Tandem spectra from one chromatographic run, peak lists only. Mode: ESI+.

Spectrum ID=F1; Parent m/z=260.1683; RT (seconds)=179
|m/z|I(rel)|
|---:|---:|
|98.9749|18.0|
|131.0618|15.6|
|132.0674|37.9|
|133.0744|12.2|
|145.0763|13.5|
|146.0825|5.7|
|158.9965|6.2|
|159.0933|5.4|
|172.0969|8.0|
|215.1552|36.8|
|216.1558|12.7|
|217.1539|5.3|
|243.1500|100.0|
|244.1494|27.9|

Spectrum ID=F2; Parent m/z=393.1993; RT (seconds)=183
|m/z|I(rel)|
|---:|---:|
|123.0856|14.6|
|141.0378|12.8|
|167.9832|13.0|
|170.0861|23.1|
|191.0688|52.4|
|205.0581|14.2|
|209.0807|16.2|
|209.1162|100.0|
|213.9867|20.8|
|221.0252|13.0|
|224.1016|14.6|
|232.0963|12.8|
|245.1070|13.3|
|249.9375|15.6|

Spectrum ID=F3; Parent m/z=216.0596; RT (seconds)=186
|m/z|I(rel)|
|---:|---:|
|98.9739|27.4|
|114.9454|34.5|
|116.9264|15.0|
|119.0858|13.2|
|123.0833|13.8|
|131.9490|18.9|
|132.9569|100.0|
|133.9594|17.0|
|140.0028|13.2|
|142.9538|65.3|
|149.9557|30.6|
|150.9691|33.1|
|186.1022|13.0|
|191.9728|22.5|

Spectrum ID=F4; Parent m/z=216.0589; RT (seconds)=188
|m/z|I(rel)|
|---:|---:|
|60.0326|9.6|
|98.9727|29.7|
|106.0351|9.5|
|114.9497|12.5|
|116.9897|9.2|
|131.9525|25.6|
|132.9581|100.0|
|142.9524|41.2|
|150.9697|28.0|
|155.9800|16.7|
|158.9417|13.7|
|171.0979|8.8|
|173.9861|10.6|
|184.0299|8.8|

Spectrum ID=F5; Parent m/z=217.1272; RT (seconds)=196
|m/z|I(rel)|
|---:|---:|
|90.9574|15.6|
|98.9742|52.5|
|113.0929|14.0|
|114.9451|41.7|
|116.9248|14.8|
|131.9533|21.4|
|132.9578|100.0|
|133.1085|14.2|
|133.9590|24.5|
|137.0282|14.2|
|142.9531|38.3|
|149.9617|19.3|
|150.9704|23.7|
|173.9661|15.3|

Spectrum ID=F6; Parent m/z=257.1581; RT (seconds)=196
|m/z|I(rel)|
|---:|---:|
|98.9739|53.2|
|107.0821|25.5|
|114.9487|20.2|
|131.0590|50.3|
|131.9511|22.2|
|132.0684|62.5|
|132.9583|100.0|
|142.9541|21.9|
|149.9615|21.7|
|158.9381|25.3|
|177.0176|21.9|
|187.1209|43.0|
|191.9719|45.5|
|199.1252|27.9|

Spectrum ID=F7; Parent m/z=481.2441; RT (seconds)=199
|m/z|I(rel)|
|---:|---:|
|145.8273|66.7|
|158.9455|64.2|
|183.1008|71.6|
|189.0932|65.4|
|241.9883|66.7|
|256.9691|72.9|
|261.1106|62.9|
|269.1127|100.0|
|295.1783|62.9|
|327.8721|64.2|
|340.0457|64.2|
|368.9253|62.9|
|410.1529|62.9|
|424.1690|64.2|

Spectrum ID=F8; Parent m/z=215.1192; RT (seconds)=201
|m/z|I(rel)|
|---:|---:|
|98.9763|11.8|
|109.0699|9.6|
|114.9472|24.5|
|125.0459|9.3|
|131.9488|22.5|
|132.9589|100.0|
|134.0117|9.6|
|142.9535|56.9|
|148.9706|10.5|
|150.9689|49.5|
|151.0213|9.6|
|155.9554|9.5|
|173.9606|16.2|
|191.9754|17.5|

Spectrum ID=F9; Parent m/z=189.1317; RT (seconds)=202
|m/z|I(rel)|
|---:|---:|
|104.0539|13.1|
|107.0726|15.2|
|116.8972|14.7|
|119.0638|24.1|
|119.0898|15.4|
|131.0620|33.5|
|132.0685|100.0|
|132.9588|14.1|
|133.0766|27.5|
|142.9586|27.8|
|145.0755|47.9|
|146.0782|20.9|
|172.1165|13.6|
|174.1077|13.6|

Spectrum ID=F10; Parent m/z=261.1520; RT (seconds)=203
|m/z|I(rel)|
|---:|---:|
|98.9736|4.6|
|131.0594|10.1|
|132.0685|42.3|
|133.0726|5.5|
|145.0764|28.2|
|159.0923|4.6|
|171.0907|4.3|
|215.1550|42.0|
|216.1577|6.2|
|243.1503|100.0|
|244.1523|15.8|

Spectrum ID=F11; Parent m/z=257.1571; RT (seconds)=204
|m/z|I(rel)|
|---:|---:|
|98.9707|23.3|
|114.9466|22.7|
|116.9837|29.2|
|131.0602|75.4|
|132.0661|100.0|
|132.9575|93.6|
|142.9543|31.7|
|145.0751|22.3|
|150.9661|29.4|
|171.0924|30.6|
|173.9594|27.1|
|187.1235|22.1|
|199.1235|35.4|
|215.1564|32.3|

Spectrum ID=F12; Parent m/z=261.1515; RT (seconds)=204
|m/z|I(rel)|
|---:|---:|
|98.9746|20.3|
|131.0603|30.2|
|132.0679|45.5|
|133.0747|14.4|
|145.0764|21.6|
|146.0845|14.2|
|172.1026|5.2|
|173.1077|8.2|
|215.1567|62.8|
|216.1606|10.8|
|225.1351|5.1|
|243.1497|100.0|
|243.2366|5.2|
|244.1528|26.3|

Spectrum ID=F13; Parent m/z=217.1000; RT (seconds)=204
|m/z|I(rel)|
|---:|---:|
|76.0677|14.1|
|86.9716|15.0|
|98.9736|37.5|
|101.0584|18.1|
|114.9471|24.1|
|131.9507|19.9|
|132.9578|100.0|
|133.9555|22.3|
|142.9529|23.2|
|150.9700|22.1|
|155.0695|33.1|
|157.0706|13.9|
|158.9389|17.0|
|173.9671|17.2|

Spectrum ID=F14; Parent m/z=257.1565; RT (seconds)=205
|m/z|I(rel)|
|---:|---:|
|98.9774|32.9|
|114.9452|29.7|
|131.0592|18.2|
|132.0668|45.6|
|132.9578|100.0|
|133.0706|22.0|
|142.9547|13.8|
|150.9710|18.2|
|153.0138|14.3|
|156.1481|14.5|
|173.9594|27.3|
|193.0153|13.8|
|215.1537|22.4|
|243.1460|14.5|

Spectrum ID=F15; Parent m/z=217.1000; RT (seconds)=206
|m/z|I(rel)|
|---:|---:|
|98.9748|20.7|
|114.9483|43.7|
|116.9298|27.9|
|131.9511|29.8|
|132.9571|100.0|
|133.9588|26.5|
|135.0172|15.7|
|142.9536|56.9|
|150.9700|50.0|
|163.0327|15.7|
|167.1258|18.5|
|174.9627|15.7|
|187.1344|18.5|
|193.0648|15.7|

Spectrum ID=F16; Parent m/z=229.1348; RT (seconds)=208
|m/z|I(rel)|
|---:|---:|
|88.9580|61.8|
|107.0861|92.1|
|109.0672|60.7|
|110.9565|67.4|
|127.9512|100.0|
|130.0676|74.1|
|137.0979|58.4|
|147.0085|57.3|
|151.1155|58.4|
|153.1105|61.8|
|158.0840|70.7|
|168.0526|60.7|
|169.0880|58.4|
|213.1350|58.4|

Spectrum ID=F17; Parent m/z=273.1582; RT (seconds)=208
|m/z|I(rel)|
|---:|---:|
|86.0098|21.3|
|97.0985|24.4|
|132.9570|69.8|
|142.9549|33.3|
|157.0878|21.7|
|167.0564|31.0|
|167.1156|21.3|
|169.0518|30.6|
|173.9591|58.9|
|191.9751|43.0|
|214.0679|21.3|
|235.1722|21.3|
|252.0450|23.2|
|271.1494|100.0|

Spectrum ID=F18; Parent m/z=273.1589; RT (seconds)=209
|m/z|I(rel)|
|---:|---:|
|114.9467|39.5|
|142.9489|34.8|
|145.0716|39.0|
|149.0943|25.7|
|149.9649|37.8|
|158.0490|27.0|
|169.0466|29.6|
|171.0044|24.0|
|172.1009|35.6|
|173.9631|69.9|
|173.9894|30.9|
|191.9727|42.5|
|208.1393|34.8|
|257.1724|100.0|

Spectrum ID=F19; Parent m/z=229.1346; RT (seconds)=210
|m/z|I(rel)|
|---:|---:|
|91.0530|57.8|
|95.0479|39.3|
|113.9659|43.6|
|121.0422|48.6|
|123.0777|100.0|
|132.0674|45.7|
|133.0809|53.5|
|135.0797|38.6|
|143.0784|40.0|
|145.0740|40.7|
|151.1081|65.7|
|156.9533|38.6|
|168.1016|39.3|
|173.9057|39.3|

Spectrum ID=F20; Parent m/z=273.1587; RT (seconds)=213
|m/z|I(rel)|
|---:|---:|
|98.9794|45.0|
|131.0562|28.7|
|132.9570|100.0|
|137.0562|27.3|
|142.9531|35.4|
|144.9591|45.5|
|169.0157|30.2|
|171.9796|29.2|
|173.9624|49.8|
|192.9849|28.2|
|210.0631|30.2|
|211.0500|29.2|
|270.9297|28.2|
|271.1853|29.2|

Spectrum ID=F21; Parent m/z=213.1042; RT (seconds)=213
|m/z|I(rel)|
|---:|---:|
|105.0708|16.3|
|109.0612|15.8|
|114.9465|40.9|
|130.9680|16.5|
|131.9482|13.0|
|132.9577|100.0|
|133.9594|16.0|
|142.9534|66.3|
|148.9755|16.7|
|149.9600|15.2|
|150.9685|50.4|
|152.0470|12.3|
|173.9574|26.6|
|197.0505|14.1|

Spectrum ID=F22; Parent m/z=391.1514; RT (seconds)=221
|m/z|I(rel)|
|---:|---:|
|111.0103|17.8|
|113.0260|41.3|
|115.0049|31.3|
|131.0373|56.1|
|133.0175|17.0|
|149.0489|31.9|
|171.0688|63.7|
|189.0804|100.0|
|190.0837|21.4|
|207.0892|32.4|
|215.0609|44.1|
|221.0782|34.1|
|233.0688|90.2|
|251.0800|19.7|

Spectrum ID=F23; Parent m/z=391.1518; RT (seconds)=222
|m/z|I(rel)|
|---:|---:|
|113.0269|23.2|
|115.0047|33.2|
|129.0214|20.2|
|131.0382|39.6|
|133.0161|14.3|
|149.0483|19.9|
|171.0684|56.6|
|189.0801|100.0|
|207.0895|31.1|
|213.0795|15.9|
|215.0616|45.8|
|221.0759|36.3|
|233.0710|45.8|
|251.0798|17.1|

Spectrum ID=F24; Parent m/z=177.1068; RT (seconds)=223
|m/z|I(rel)|
|---:|---:|
|62.9392|16.0|
|98.9754|25.4|
|103.0385|100.0|
|104.0376|22.5|
|112.9933|14.5|
|121.0902|14.5|
|131.0558|22.8|
|132.0694|29.1|
|132.1075|15.4|
|133.0726|23.6|
|133.0899|14.0|
|151.0943|15.4|
|159.0166|14.5|
|175.1229|26.5|

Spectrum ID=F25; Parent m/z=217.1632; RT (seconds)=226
|m/z|I(rel)|
|---:|---:|
|98.9713|4.8|
|114.9472|7.4|
|119.0575|5.0|
|123.0816|4.1|
|132.9592|23.3|
|134.0506|4.3|
|142.8999|4.4|
|142.9525|19.9|
|145.0757|100.0|
|146.0801|7.7|
|150.9698|7.3|
|159.0893|7.0|
|163.8945|4.2|
|191.9733|6.0|

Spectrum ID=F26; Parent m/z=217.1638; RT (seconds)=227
|m/z|I(rel)|
|---:|---:|
|67.0611|11.4|
|98.9741|36.3|
|109.1029|10.4|
|114.9473|31.7|
|128.0209|11.2|
|131.0446|10.4|
|131.9509|18.0|
|132.9588|88.4|
|133.9584|10.6|
|135.1189|10.4|
|142.9543|52.9|
|145.0757|100.0|
|146.0775|16.8|
|149.9606|25.3|

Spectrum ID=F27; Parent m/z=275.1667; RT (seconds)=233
|m/z|I(rel)|
|---:|---:|
|131.0581|14.3|
|132.0684|28.3|
|132.9596|15.5|
|143.0584|6.0|
|145.0767|10.9|
|146.0798|9.2|
|172.1001|6.0|
|173.9633|7.7|
|184.1018|7.1|
|215.1540|48.8|
|216.1581|7.2|
|243.1490|100.0|
|244.1556|22.0|
|245.1525|9.2|

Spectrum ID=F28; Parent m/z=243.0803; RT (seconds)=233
|m/z|I(rel)|
|---:|---:|
|95.0848|25.9|
|98.9722|82.4|
|123.0812|26.7|
|141.0023|18.9|
|145.0750|23.2|
|157.0707|24.5|
|169.0890|38.4|
|170.0702|27.7|
|172.0854|100.0|
|173.0901|23.5|
|198.0656|56.2|
|200.0782|19.5|
|216.0774|37.9|
|217.0753|24.0|

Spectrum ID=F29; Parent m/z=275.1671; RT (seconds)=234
|m/z|I(rel)|
|---:|---:|
|59.9556|6.5|
|119.0609|7.4|
|131.0587|15.8|
|132.0679|24.9|
|132.9563|10.0|
|145.0753|22.7|
|159.0913|6.5|
|173.9606|7.4|
|187.0814|8.3|
|187.1228|11.2|
|215.1541|50.7|
|216.1563|13.7|
|243.1504|100.0|
|244.1497|14.6|

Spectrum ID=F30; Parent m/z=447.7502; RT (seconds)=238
|m/z|I(rel)|
|---:|---:|
|131.0106|20.0|
|133.0862|100.0|
|135.0992|18.5|
|144.0776|40.3|
|146.0956|19.1|
|166.0897|30.2|
|177.1135|59.1|
|221.1435|23.4|
|249.1135|19.7|
|264.1330|24.9|
|287.1497|25.5|
|391.1512|20.6|
|446.2114|19.4|
|447.7551|56.6|

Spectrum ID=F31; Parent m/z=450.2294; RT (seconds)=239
|m/z|I(rel)|
|---:|---:|
|144.0781|69.4|
|166.0949|48.4|
|177.1134|51.6|
|194.0361|66.9|
|198.1267|60.5|
|206.0788|49.2|
|207.0305|73.4|
|233.0000|51.6|
|251.0831|69.4|
|259.0738|52.4|
|321.1068|50.8|
|391.1573|48.4|
|425.2504|60.5|
|447.7319|100.0|

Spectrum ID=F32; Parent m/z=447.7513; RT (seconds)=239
|m/z|I(rel)|
|---:|---:|
|102.0634|71.2|
|109.0917|48.8|
|133.0846|100.0|
|175.1018|48.0|
|218.1046|52.8|
|221.9485|50.4|
|224.0480|47.2|
|230.1252|47.2|
|240.1201|54.4|
|249.0454|50.4|
|261.1713|54.4|
|262.1653|52.8|
|345.1616|48.8|
|425.7360|61.6|

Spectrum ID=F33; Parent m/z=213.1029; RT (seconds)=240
|m/z|I(rel)|
|---:|---:|
|96.0023|11.4|
|107.0830|16.2|
|114.9465|34.0|
|130.9631|13.2|
|132.9581|100.0|
|137.1026|10.4|
|140.9589|13.4|
|142.9521|59.3|
|143.0594|10.4|
|150.9659|29.1|
|155.9756|10.8|
|157.0705|11.0|
|160.9321|10.8|
|189.8264|10.6|

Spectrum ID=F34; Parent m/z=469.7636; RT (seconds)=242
|m/z|I(rel)|
|---:|---:|
|102.0646|33.3|
|115.0796|33.8|
|133.0849|53.5|
|144.0741|50.2|
|144.0961|30.5|
|166.0915|70.9|
|177.1138|100.0|
|188.1047|30.5|
|196.0775|31.0|
|277.0961|36.6|
|287.1417|37.1|
|435.2093|40.4|
|449.1975|33.8|
|469.7576|42.3|

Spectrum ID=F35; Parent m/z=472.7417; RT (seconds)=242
|m/z|I(rel)|
|---:|---:|
|129.9680|70.3|
|133.9819|78.4|
|144.0722|82.5|
|177.1147|70.3|
|188.0935|68.9|
|210.1122|66.2|
|211.0616|97.3|
|215.0877|78.4|
|225.1140|78.4|
|238.9598|66.2|
|278.9666|94.6|
|360.6868|75.7|
|470.2565|73.0|
|470.3255|100.0|

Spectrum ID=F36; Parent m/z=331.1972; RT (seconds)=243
|m/z|I(rel)|
|---:|---:|
|102.9977|62.9|
|119.0683|60.7|
|132.9534|57.3|
|140.0241|64.1|
|157.0730|60.7|
|162.0440|61.8|
|181.0504|65.2|
|186.1321|59.5|
|223.9200|59.5|
|229.0758|92.1|
|231.0764|62.9|
|243.0967|100.0|
|247.0909|77.5|
|275.0576|64.1|

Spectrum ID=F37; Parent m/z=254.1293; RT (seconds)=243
|m/z|I(rel)|
|---:|---:|
|106.0658|15.2|
|114.9469|24.7|
|129.0514|15.7|
|132.9583|100.0|
|142.9540|34.7|
|149.9636|17.5|
|150.9681|32.3|
|158.9363|23.3|
|160.0881|13.7|
|171.9672|13.5|
|173.9624|44.8|
|191.9702|22.4|
|193.0760|14.4|
|193.9170|13.9|

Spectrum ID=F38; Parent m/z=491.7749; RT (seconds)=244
|m/z|I(rel)|
|---:|---:|
|102.0666|38.0|
|133.0851|100.0|
|144.0804|56.2|
|146.0943|31.6|
|155.0950|47.9|
|166.0952|41.1|
|177.1097|47.1|
|207.0543|27.0|
|221.1192|24.0|
|228.9590|25.1|
|303.1089|26.6|
|303.1522|29.7|
|315.0807|24.3|
|365.1587|26.6|

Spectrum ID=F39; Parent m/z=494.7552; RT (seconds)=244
|m/z|I(rel)|
|---:|---:|
|141.0707|56.6|
|144.0792|66.7|
|150.1305|53.5|
|177.1102|80.8|
|188.0987|100.0|
|207.0733|60.6|
|221.1402|63.6|
|246.2007|64.6|
|250.0599|85.9|
|313.8167|63.6|
|314.0915|62.6|
|331.0731|54.5|
|433.7934|54.5|
|491.7761|94.9|

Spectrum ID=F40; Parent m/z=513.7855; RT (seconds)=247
|m/z|I(rel)|
|---:|---:|
|131.9820|24.8|
|133.0863|100.0|
|144.0733|44.8|
|155.1052|24.8|
|166.0913|24.8|
|167.0101|23.9|
|177.1108|50.0|
|188.1069|26.1|
|235.0196|23.5|
|258.1557|26.1|
|318.1256|23.9|
|321.0336|25.2|
|339.9680|27.8|
|351.0232|24.4|

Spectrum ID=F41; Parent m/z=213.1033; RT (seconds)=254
|m/z|I(rel)|
|---:|---:|
|91.0540|8.5|
|114.9492|56.3|
|118.0092|8.5|
|130.9652|9.5|
|131.9502|26.5|
|132.9582|100.0|
|142.9529|48.7|
|149.9585|19.5|
|150.9714|28.2|
|155.9731|18.6|
|164.0269|8.3|
|167.9751|8.5|
|191.9739|12.5|
|208.0701|12.6|

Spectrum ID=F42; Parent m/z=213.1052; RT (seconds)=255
|m/z|I(rel)|
|---:|---:|
|107.0862|9.3|
|114.9464|42.9|
|121.0029|9.6|
|128.0637|10.2|
|131.9527|17.2|
|132.9583|100.0|
|140.9604|10.6|
|142.9540|49.6|
|149.9637|9.6|
|150.9682|18.2|
|154.0890|9.4|
|157.0780|15.9|
|191.9767|12.0|
|198.1070|8.8|

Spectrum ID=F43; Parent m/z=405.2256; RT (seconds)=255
|m/z|I(rel)|
|---:|---:|
|121.1057|4.3|
|135.1005|4.2|
|145.0069|4.0|
|149.1209|11.7|
|194.1183|100.0|
|194.8207|4.3|
|195.1232|15.3|
|252.0892|4.3|
|253.0848|4.5|
|289.0094|4.2|
|330.0212|4.3|
|368.2985|4.2|

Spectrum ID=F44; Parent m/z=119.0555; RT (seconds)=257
|m/z|I(rel)|
|---:|---:|
|48.0588|98.3|
|52.9087|55.9|
|92.0466|100.0|
|93.0442|74.6|
|102.0253|88.1|
|105.0056|83.0|

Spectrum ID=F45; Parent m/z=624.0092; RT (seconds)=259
|m/z|I(rel)|
|---:|---:|
|393.9664|4.3|
|477.9882|4.8|
|540.0041|12.6|
|622.0283|100.0|

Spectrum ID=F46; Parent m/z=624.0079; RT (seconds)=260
|m/z|I(rel)|
|---:|---:|
|477.9916|4.2|
|540.0062|13.4|
|558.0144|4.6|
|622.0291|100.0|

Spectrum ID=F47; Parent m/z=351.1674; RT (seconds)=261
|m/z|I(rel)|
|---:|---:|
|118.0590|52.0|
|123.0480|65.0|
|141.0471|68.0|
|159.0280|53.0|
|175.0062|55.0|
|182.0927|54.0|
|189.1147|59.0|
|210.0803|85.0|
|251.1239|67.0|
|253.1086|100.0|
|253.1543|67.0|
|255.1103|52.0|
|257.0897|57.0|
|293.1212|57.0|

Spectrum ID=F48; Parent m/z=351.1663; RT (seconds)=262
|m/z|I(rel)|
|---:|---:|
|121.0619|64.2|
|141.1133|56.8|
|147.0447|39.9|
|169.1345|43.3|
|179.1074|40.6|
|195.0590|39.9|
|235.0972|40.6|
|235.1203|62.2|
|251.1239|50.0|
|253.1077|100.0|
|255.1016|57.5|
|277.0366|42.6|
|293.1400|74.3|
|309.1035|45.3|

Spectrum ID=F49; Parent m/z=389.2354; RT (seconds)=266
|m/z|I(rel)|
|---:|---:|
|97.9882|87.3|
|122.0925|84.1|
|157.0229|82.5|
|207.1049|81.0|
|224.9746|93.7|
|227.0254|92.1|
|244.1427|85.7|
|270.9799|87.3|
|272.9377|88.9|
|284.1249|92.1|
|308.9724|93.7|
|313.0986|88.9|
|330.0947|100.0|
|343.1362|95.2|

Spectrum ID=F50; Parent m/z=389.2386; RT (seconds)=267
|m/z|I(rel)|
|---:|---:|
|140.9032|88.9|
|142.9977|81.0|
|150.1160|81.0|
|165.0271|93.7|
|175.0774|79.4|
|191.1275|88.9|
|200.9216|92.1|
|202.1214|82.6|
|230.0830|100.0|
|243.1107|92.1|
|277.0534|81.0|
|307.1003|81.0|
|318.0409|81.0|
|360.1243|85.7|

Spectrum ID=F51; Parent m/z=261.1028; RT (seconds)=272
|m/z|I(rel)|
|---:|---:|
|98.9733|100.0|
|107.0842|16.8|
|116.9811|14.2|
|136.8816|14.2|
|137.0585|16.3|
|140.9883|14.5|
|142.0955|15.3|
|158.9983|14.2|
|180.9810|15.3|
|182.9715|14.7|
|183.8494|15.8|
|198.9864|24.0|
|200.9780|14.0|
|219.9592|16.1|

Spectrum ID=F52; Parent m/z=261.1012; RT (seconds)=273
|m/z|I(rel)|
|---:|---:|
|95.0887|13.1|
|96.1231|13.6|
|98.9739|100.0|
|127.0643|13.1|
|145.0261|14.4|
|145.0980|11.4|
|159.9975|11.6|
|167.9780|12.7|
|168.9924|11.8|
|174.0868|12.9|
|181.0911|12.5|
|186.9252|12.5|
|191.0037|13.1|
|215.1051|12.0|

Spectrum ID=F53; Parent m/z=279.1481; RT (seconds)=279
|m/z|I(rel)|
|---:|---:|
|116.9747|32.8|
|124.9636|37.3|
|132.0438|32.2|
|139.0210|34.5|
|158.0115|33.3|
|163.0381|36.7|
|163.0703|50.3|
|166.9434|35.0|
|174.8981|33.9|
|179.0225|32.8|
|183.0655|32.8|
|203.1113|45.2|
|221.1164|100.0|
|259.1089|36.7|

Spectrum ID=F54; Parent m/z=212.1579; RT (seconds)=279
|m/z|I(rel)|
|---:|---:|
|98.9730|14.5|
|107.0656|13.7|
|111.9832|24.4|
|113.9643|14.0|
|114.9452|21.6|
|123.0791|14.0|
|131.0812|13.5|
|131.9491|20.8|
|132.9590|100.0|
|137.0927|13.7|
|142.8692|14.0|
|142.9516|21.3|
|150.9680|30.2|
|160.9346|14.5|

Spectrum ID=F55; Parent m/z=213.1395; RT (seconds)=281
|m/z|I(rel)|
|---:|---:|
|114.9446|9.3|
|116.9277|10.5|
|130.9622|11.7|
|131.9490|17.1|
|132.9573|100.0|
|142.9547|48.8|
|143.9562|7.8|
|149.9623|15.0|
|150.9686|36.2|
|164.1059|7.0|
|173.9843|7.4|
|191.9685|9.5|
|198.1264|7.7|
|209.0495|8.3|

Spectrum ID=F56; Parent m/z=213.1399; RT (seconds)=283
|m/z|I(rel)|
|---:|---:|
|90.9470|8.7|
|114.9478|44.8|
|115.9851|10.5|
|129.9573|12.8|
|131.9507|24.8|
|132.9567|100.0|
|135.0380|9.0|
|136.0428|9.0|
|142.9548|47.3|
|143.9574|7.8|
|149.9671|12.7|
|150.9715|14.1|
|158.9430|13.6|
|173.9607|18.4|

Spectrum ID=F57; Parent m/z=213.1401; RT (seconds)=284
|m/z|I(rel)|
|---:|---:|
|90.9478|9.9|
|107.0840|10.9|
|112.9499|11.8|
|114.9481|31.0|
|116.9261|8.3|
|117.9228|10.0|
|131.9488|10.0|
|132.9577|100.0|
|142.9525|47.0|
|149.9606|16.5|
|150.9688|28.5|
|155.9759|9.5|
|158.9326|10.3|
|191.9739|9.7|

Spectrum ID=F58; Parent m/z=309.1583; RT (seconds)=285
|m/z|I(rel)|
|---:|---:|
|123.0392|24.1|
|123.1006|15.8|
|146.9748|17.6|
|153.0121|16.4|
|153.0465|17.3|
|165.0602|17.9|
|181.0790|45.5|
|195.0643|22.0|
|210.0829|42.5|
|226.9534|18.2|
|251.1251|20.5|
|253.1035|100.0|
|285.1145|16.4|
|307.1383|22.0|

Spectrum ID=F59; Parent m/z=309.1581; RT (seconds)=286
|m/z|I(rel)|
|---:|---:|
|119.0552|8.3|
|123.0440|12.4|
|124.0490|11.7|
|132.9655|8.7|
|152.0534|13.2|
|181.0829|21.1|
|195.0627|52.4|
|210.0882|29.9|
|211.0951|23.3|
|249.1311|8.7|
|251.1261|36.2|
|252.1296|10.2|
|253.1037|100.0|
|254.1129|17.6|

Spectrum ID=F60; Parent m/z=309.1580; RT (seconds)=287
|m/z|I(rel)|
|---:|---:|
|106.0291|32.9|
|135.0781|70.0|
|168.9212|32.4|
|181.0871|47.1|
|188.2000|32.9|
|195.0634|50.6|
|210.0880|60.0|
|210.9347|32.4|
|211.0416|32.4|
|232.0360|31.8|
|242.1214|32.9|
|249.0978|46.5|
|251.1309|83.5|
|253.1101|100.0|

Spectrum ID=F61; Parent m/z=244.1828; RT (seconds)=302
|m/z|I(rel)|
|---:|---:|
|95.0837|35.5|
|97.0656|25.6|
|102.9662|28.7|
|107.0813|40.5|
|121.1025|46.2|
|138.1270|30.8|
|163.1479|87.5|
|173.1342|33.4|
|180.1735|100.0|
|181.1583|33.7|
|181.1794|24.3|
|182.1653|23.8|
|208.1688|25.9|
|226.1817|38.4|

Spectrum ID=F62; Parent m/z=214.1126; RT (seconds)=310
|m/z|I(rel)|
|---:|---:|
|112.0695|7.8|
|114.9475|31.8|
|115.9560|10.6|
|116.9333|10.7|
|125.9793|8.3|
|130.9644|13.3|
|131.9505|11.6|
|132.9577|100.0|
|133.9592|9.5|
|142.9557|36.1|
|150.9700|28.8|
|163.0352|10.3|
|173.9606|13.3|
|189.0517|8.0|

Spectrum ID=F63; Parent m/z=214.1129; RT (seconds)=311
|m/z|I(rel)|
|---:|---:|
|109.1038|7.6|
|114.9475|31.3|
|116.9242|9.5|
|130.9641|16.5|
|130.9916|8.1|
|131.9490|15.3|
|132.9579|100.0|
|133.9590|12.7|
|140.9552|14.5|
|142.9531|42.8|
|147.9650|10.2|
|149.9598|11.7|
|150.9687|24.6|
|160.1208|7.4|

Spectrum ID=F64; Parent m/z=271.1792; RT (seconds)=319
|m/z|I(rel)|
|---:|---:|
|131.9765|55.7|
|136.0315|47.2|
|145.0095|47.2|
|151.1070|50.0|
|159.1135|46.2|
|163.0457|58.5|
|178.9299|76.4|
|185.9272|100.0|
|187.0695|46.2|
|197.1093|52.8|
|204.9472|55.7|
|209.9653|48.1|
|210.0719|55.7|
|221.0460|49.1|

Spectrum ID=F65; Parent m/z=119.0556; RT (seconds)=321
|m/z|I(rel)|
|---:|---:|
|45.4895|76.4|
|61.2375|74.6|
|92.0500|100.0|
|103.0543|72.7|
|116.4248|89.1|

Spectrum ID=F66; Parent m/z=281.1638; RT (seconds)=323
|m/z|I(rel)|
|---:|---:|
|117.9618|10.2|
|141.0637|11.1|
|156.8887|17.2|
|171.0629|100.0|
|173.0570|12.4|
|173.0748|12.0|
|176.9055|10.0|
|179.0358|10.4|
|195.0733|9.6|
|201.0990|10.2|
|222.0520|10.7|
|222.0846|10.4|
|237.1023|10.0|
|247.0904|10.5|

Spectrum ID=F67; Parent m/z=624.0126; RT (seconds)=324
|m/z|I(rel)|
|---:|---:|
|455.9901|4.3|
|477.9900|6.1|
|540.0040|16.1|
|622.0277|100.0|

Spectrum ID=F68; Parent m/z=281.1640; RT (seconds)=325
|m/z|I(rel)|
|---:|---:|
|116.9855|11.8|
|137.1027|12.9|
|146.1251|13.1|
|157.9765|13.1|
|163.1496|11.6|
|170.9888|11.4|
|171.0631|100.0|
|174.9002|16.0|
|183.0682|25.2|
|185.0891|28.1|
|201.0804|27.4|
|216.9101|16.9|
|242.9324|14.9|
|257.1122|13.4|

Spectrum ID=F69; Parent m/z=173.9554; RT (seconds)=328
|m/z|I(rel)|
|---:|---:|
|75.9880|13.7|
|89.9380|13.4|
|92.0742|14.9|
|98.9771|15.9|
|104.0460|17.4|
|120.0533|13.4|
|131.0586|26.5|
|132.0669|100.0|
|133.0754|17.7|
|145.0729|29.0|
|145.1029|16.2|
|146.0924|18.6|
|149.0969|14.9|
|158.0855|21.3|

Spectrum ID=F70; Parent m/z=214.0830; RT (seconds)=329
|m/z|I(rel)|
|---:|---:|
|114.9465|52.7|
|116.9266|15.1|
|122.1102|12.9|
|130.9598|12.7|
|131.9490|38.1|
|132.9580|100.0|
|133.0030|15.3|
|140.9989|24.5|
|142.9530|76.7|
|150.9693|42.6|
|167.0848|13.6|
|171.9784|13.9|
|191.9733|16.9|
|199.1020|22.4|

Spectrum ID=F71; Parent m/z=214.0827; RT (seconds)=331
|m/z|I(rel)|
|---:|---:|
|90.9463|13.5|
|105.0748|10.0|
|112.9493|9.4|
|114.9484|12.3|
|130.9630|10.3|
|131.9493|17.2|
|132.9582|100.0|
|140.9570|13.8|
|142.9539|50.2|
|149.9566|9.5|
|150.9691|45.0|
|151.9792|8.5|
|155.9717|14.1|
|191.9721|12.3|

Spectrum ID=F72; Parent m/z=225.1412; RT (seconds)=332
|m/z|I(rel)|
|---:|---:|
|107.0801|39.4|
|108.0495|35.4|
|109.0659|49.7|
|121.0576|42.2|
|121.1052|82.3|
|123.0790|38.1|
|147.0762|36.0|
|149.0945|51.7|
|149.1163|36.0|
|151.1534|66.7|
|158.1001|47.6|
|178.0554|39.4|
|195.1015|56.5|
|210.1248|100.0|

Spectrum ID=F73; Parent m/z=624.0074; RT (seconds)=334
|m/z|I(rel)|
|---:|---:|
|477.9891|6.6|
|540.0044|14.7|
|558.0211|4.8|
|622.0289|100.0|

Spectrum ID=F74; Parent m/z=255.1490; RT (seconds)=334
|m/z|I(rel)|
|---:|---:|
|114.9487|39.0|
|131.9469|21.1|
|132.9582|100.0|
|135.1122|19.5|
|136.1382|15.3|
|138.0638|15.8|
|142.9534|29.8|
|149.9621|19.8|
|150.9670|17.9|
|167.9755|15.8|
|171.9472|16.1|
|171.9693|15.8|
|173.9578|56.0|
|191.9713|20.1|

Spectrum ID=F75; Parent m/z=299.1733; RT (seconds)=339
|m/z|I(rel)|
|---:|---:|
|115.9595|88.4|
|123.0789|90.0|
|154.9492|91.7|
|174.9983|81.7|
|175.0340|96.7|
|192.0246|86.7|
|197.9642|95.0|
|202.0760|86.7|
|215.0087|83.3|
|216.9434|80.0|
|217.9081|81.7|
|218.8720|86.7|
|223.0696|86.7|
|256.9674|100.0|

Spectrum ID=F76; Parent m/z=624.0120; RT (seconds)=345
|m/z|I(rel)|
|---:|---:|
|455.9879|4.3|
|540.0032|16.1|
|622.0289|100.0|

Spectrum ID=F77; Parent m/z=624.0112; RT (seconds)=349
|m/z|I(rel)|
|---:|---:|
|393.9722|4.8|
|540.0089|15.8|
|558.0135|6.2|
|622.0278|100.0|

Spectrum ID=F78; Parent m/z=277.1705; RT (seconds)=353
|m/z|I(rel)|
|---:|---:|
|58.9695|7.8|
|98.9766|8.3|
|127.0531|8.0|
|132.0849|14.6|
|147.0231|7.8|
|159.0863|7.8|
|159.1154|11.1|
|177.0898|9.3|
|179.1087|40.8|
|180.1121|8.7|
|223.0579|8.4|
|235.1698|100.0|
|236.1712|16.7|
|249.0834|8.4|

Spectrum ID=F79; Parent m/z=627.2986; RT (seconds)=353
|m/z|I(rel)|
|---:|---:|
|239.0234|26.0|
|257.0423|20.7|
|277.0722|25.6|
|289.1465|38.6|
|295.0844|44.6|
|303.1252|26.7|
|307.1574|28.4|
|308.1653|21.1|
|333.1364|98.3|
|351.1490|80.2|
|352.1534|30.5|
|369.1565|100.0|
|370.1649|38.8|
|624.0397|27.9|

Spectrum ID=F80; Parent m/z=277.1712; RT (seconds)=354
|m/z|I(rel)|
|---:|---:|
|98.9733|17.7|
|114.9456|12.2|
|119.0856|13.9|
|131.0878|15.8|
|132.9540|12.9|
|156.8962|21.5|
|158.9379|10.7|
|179.1065|28.6|
|191.9752|11.9|
|219.1397|15.8|
|221.1162|13.9|
|232.1570|10.5|
|235.1700|100.0|
|236.1773|13.1|

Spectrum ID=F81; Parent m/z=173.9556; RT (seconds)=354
|m/z|I(rel)|
|---:|---:|
|45.9751|14.9|
|96.0220|11.6|
|98.9742|20.0|
|119.0790|12.7|
|130.0655|12.5|
|132.0682|100.0|
|145.0637|10.6|
|151.0751|11.3|
|156.0850|13.7|
|157.0747|20.8|
|158.0840|31.6|
|161.0508|10.9|
|167.0309|11.6|
|172.1783|15.1|

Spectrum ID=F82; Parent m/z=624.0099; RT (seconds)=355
|m/z|I(rel)|
|---:|---:|
|393.9743|4.0|
|477.9901|5.5|
|540.0053|15.3|
|558.0142|5.0|
|622.0289|100.0|

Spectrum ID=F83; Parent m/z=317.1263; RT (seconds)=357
|m/z|I(rel)|
|---:|---:|
|95.0899|56.6|
|109.9094|57.8|
|151.0285|64.5|
|159.1157|64.5|
|164.1085|58.9|
|174.0656|63.3|
|176.1234|68.9|
|193.0151|60.0|
|203.1080|94.4|
|236.0970|56.6|
|237.0330|73.3|
|253.1131|56.6|
|261.1476|100.0|
|277.1027|64.5|

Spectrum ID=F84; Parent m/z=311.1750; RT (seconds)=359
|m/z|I(rel)|
|---:|---:|
|115.9938|8.1|
|132.9586|12.0|
|149.0234|100.0|
|150.0251|10.4|
|153.0550|13.5|
|175.0741|10.0|
|184.0084|8.8|
|191.1116|7.9|
|192.1101|14.2|
|209.1208|42.0|
|210.1161|10.0|
|237.1089|10.2|
|253.9301|8.1|
|279.0727|8.4|

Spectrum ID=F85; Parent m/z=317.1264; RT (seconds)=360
|m/z|I(rel)|
|---:|---:|
|78.0843|36.4|
|107.0368|33.1|
|147.0762|32.1|
|154.9345|31.0|
|184.9647|36.9|
|198.9786|33.1|
|209.0585|31.0|
|220.0150|32.6|
|230.8257|30.4|
|235.0626|29.9|
|245.0804|32.6|
|246.0824|45.1|
|256.9656|35.9|
|261.0759|100.0|

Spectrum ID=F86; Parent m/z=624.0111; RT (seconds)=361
|m/z|I(rel)|
|---:|---:|
|455.9858|4.1|
|475.9914|5.6|
|477.9912|6.3|
|540.0042|12.0|
|558.0161|6.0|
|622.0284|100.0|

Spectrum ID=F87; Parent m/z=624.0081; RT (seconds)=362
|m/z|I(rel)|
|---:|---:|
|455.9923|4.2|
|477.9848|6.3|
|540.0088|15.4|
|558.0160|4.9|
|622.0278|100.0|

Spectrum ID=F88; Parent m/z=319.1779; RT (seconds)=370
|m/z|I(rel)|
|---:|---:|
|98.9870|67.5|
|103.0322|73.8|
|123.1122|63.7|
|140.8868|61.2|
|143.0929|71.2|
|146.0843|73.8|
|153.0099|58.7|
|179.9872|68.8|
|185.1434|81.2|
|190.9489|65.0|
|191.0671|100.0|
|201.9632|62.5|
|261.1480|88.7|
|292.9855|65.0|

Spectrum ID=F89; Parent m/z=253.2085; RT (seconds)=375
|m/z|I(rel)|
|---:|---:|
|107.0824|10.0|
|113.0603|9.0|
|127.0744|27.8|
|129.0899|9.4|
|132.9581|14.7|
|133.1078|13.2|
|135.1175|9.6|
|141.0918|100.0|
|142.0973|17.4|
|142.9556|15.6|
|153.1242|11.4|
|155.1079|12.6|
|167.9137|9.5|
|197.1784|9.1|

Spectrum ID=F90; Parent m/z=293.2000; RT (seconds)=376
|m/z|I(rel)|
|---:|---:|
|98.9830|53.2|
|105.0769|65.1|
|108.0887|57.8|
|119.0433|53.2|
|130.9788|54.1|
|143.0357|53.2|
|149.0194|70.6|
|157.0574|80.7|
|158.0588|75.2|
|161.0432|74.3|
|165.0560|100.0|
|175.0608|55.9|
|210.0940|69.7|
|231.0960|58.7|

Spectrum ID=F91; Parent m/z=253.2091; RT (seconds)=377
|m/z|I(rel)|
|---:|---:|
|92.0551|7.6|
|95.0887|10.9|
|101.0593|7.7|
|113.0611|24.2|
|127.0750|9.5|
|128.0750|10.0|
|132.9619|9.9|
|135.1171|7.8|
|141.0906|100.0|
|142.9529|7.7|
|153.0906|8.3|
|153.1301|9.8|
|155.1036|8.9|
|197.1532|8.9|

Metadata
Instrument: impact
Material: sea spray aerosol
Extract: aerosol headspace collection
Method: injection 10 uL
Title: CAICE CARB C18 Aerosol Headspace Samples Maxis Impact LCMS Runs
